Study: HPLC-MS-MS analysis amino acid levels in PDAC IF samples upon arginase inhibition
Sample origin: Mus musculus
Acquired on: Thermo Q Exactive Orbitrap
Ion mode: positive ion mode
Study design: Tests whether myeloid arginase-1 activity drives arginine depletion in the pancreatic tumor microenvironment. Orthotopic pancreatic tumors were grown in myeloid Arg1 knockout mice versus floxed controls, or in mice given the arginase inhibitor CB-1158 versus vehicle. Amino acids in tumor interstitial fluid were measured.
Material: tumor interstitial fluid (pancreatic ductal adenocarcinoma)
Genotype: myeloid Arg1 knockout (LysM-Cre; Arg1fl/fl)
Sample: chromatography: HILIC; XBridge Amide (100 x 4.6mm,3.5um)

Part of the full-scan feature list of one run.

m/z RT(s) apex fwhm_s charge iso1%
496.420 215 1.0e5 7 - -
243.102 215 8.1e4 11 - -
459.379 215 7.4e4 7 - -
392.253 215 7.1e4 8 - -
347.335 215 6.8e4 17 - -
103.552 215 6.1e4 7 - -
359.315 216 7.7e5 14 1 27
299.258 216 5.3e5 11 1 26
438.378 216 2.2e5 14 - -
253.252 216 1.9e5 11 - -
366.300 216 1.8e5 18 - -
478.373 216 1.8e5 10 - -
340.084 216 1.6e5 11 - -
424.363 216 1.4e5 14 - -
313.273 216 1.4e5 18 - -
350.326 216 1.2e5 14 - -
330.146 216 1.2e5 11 - -
147.065 216 1.0e5 17 - -
97.579 216 9.1e4 12 - -
403.341 216 8.9e4 8 - -
286.201 216 8.7e4 7 - -
378.358 216 6.6e4 13 - -
108.577 216 6.5e4 8 - -
331.284 217 6.6e5 11 - -
299.148 217 5.9e5 14 1 17
474.414 217 4.8e5 12 1 22
370.331 217 4.5e5 12 1 32
341.305 217 3.9e5 18 1 27
368.315 217 3.7e5 14 - -
133.064 217 3.5e5 18 - -
482.405 217 3.4e5 12 - -
300.289 217 3.0e5 15 - -
468.389 217 1.8e5 8 - -
165.076 217 1.8e5 12 - -
459.307 217 1.7e5 15 - -
353.268 217 1.7e5 11 - -
388.305 217 1.6e5 8 - -
489.317 217 1.6e5 14 - -
430.222 217 1.5e5 14 - -
107.085 217 1.4e5 21 - -
117.070 217 1.4e5 12 - -
308.279 217 1.4e5 11 - -
445.292 217 1.3e5 10 - -
332.149 217 1.2e5 12 - -
279.122 217 1.1e5 15 - -
129.054 217 1.1e5 15 - -
398.268 217 9.9e4 12 - -
426.323 217 9.7e4 14 - -
448.362 217 9.7e4 18 - -
462.353 217 9.4e4 15 - -
472.269 217 8.2e4 7 - -
106.046 217 8.1e4 14 - -
142.159 217 7.5e4 6 - -
452.337 217 7.3e4 14 - -
91.054 217 6.3e4 14 - -
413.267 219 4.4e5 12 1 34
339.289 219 4.0e5 10 - -
400.247 219 3.8e5 10 - -
103.801 219 3.0e5 11 - -
108.058 219 2.9e5 12 - -
265.252 219 2.0e5 11 - -
113.290 219 1.8e5 15 - -
132.081 219 1.6e5 8 - -
176.107 219 1.5e5 14 - -
324.289 219 1.4e5 12 - -
376.304 219 1.1e5 10 - -
443.333 219 1.1e5 10 - -
408.287 219 1.0e5 15 - -
419.372 219 1.0e5 8 - -
484.365 219 9.9e4 15 - -
108.309 219 8.8e4 5 - -
118.315 219 7.8e4 14 - -
482.206 219 7.7e4 10 - -
105.898 219 7.6e4 5 - -
409.234 219 7.6e4 12 - -
104.052 219 6.8e4 8 - -
222.170 219 5.8e4 7 - -
372.347 220 6.5e5 15 1 29
327.253 220 5.2e5 11 1 27
367.245 220 5.0e5 12 1 25
400.378 220 4.8e5 12 1 26
436.399 220 3.8e5 10 1 29
67.042 220 3.0e5 28 - -
118.065 220 2.7e5 23 - -
352.306 220 1.5e5 11 - -
268.104 220 1.2e5 21 - -
465.187 220 1.2e5 10 - -
440.357 220 1.1e5 11 - -
426.368 220 1.0e5 19 - -
374.325 220 9.8e4 15 - -
430.209 220 8.9e4 11 - -
277.107 220 7.6e4 12 - -
322.274 220 7.4e4 19 - -
131.081 220 7.2e4 29 - -
134.096 220 6.0e4 10 - -
383.219 221 8.1e5 14 1 15
397.293 221 5.6e5 12 - -
268.227 221 4.3e5 14 - -
257.057 221 4.1e5 11 - -
453.133 221 3.8e5 18 - -
